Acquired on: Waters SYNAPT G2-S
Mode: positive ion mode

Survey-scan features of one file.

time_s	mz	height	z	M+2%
21	240.134	5.8e3	-	-
21	152.071	5.7e3	-	-
21	110.060	5.6e3	-	-
21	361.207	5.6e3	-	-
21	379.120	5.0e3	-	-
21	366.177	4.6e3	-	-
21	196.108	4.1e3	-	-
21	307.079	3.8e3	-	-
22	289.150	5.8e4	-	-
22	332.134	5.8e4	-	-
22	359.155	2.2e4	1	-
22	200.103	1.8e4	-	-
22	343.161	1.7e4	1	-
22	126.055	1.5e4	-	-
22	151.075	1.4e4	-	-
22	288.118	1.1e4	-	-
22	227.139	7.7e3	-	-
22	182.092	6.5e3	-	-
22	179.118	4.6e3	-	-
22	152.081	4.4e3	-	-
22	154.098	4.4e3	-	-
22	168.102	4.3e3	-	-
22	98.987	3.8e3	-	-
22	224.139	3.7e3	-	-
23	276.144	6.3e4	-	-
23	218.113	4.2e4	-	-
23	248.149	3.3e4	1	-
23	353.134	3.1e4	1	-
23	336.107	2.7e4	1	-
23	128.071	2.2e4	-	-
23	416.039	1.5e4	-	-
23	202.118	1.5e4	-	-
23	158.129	1.2e4	-	-
23	329.145	1.0e4	-	-
23	400.067	9.9e3	-	-
23	200.023	9.2e3	-	-
23	180.051	8.9e3	-	-
23	304.102	7.5e3	-	-
23	288.202	6.9e3	-	-
23	349.110	5.0e3	-	-
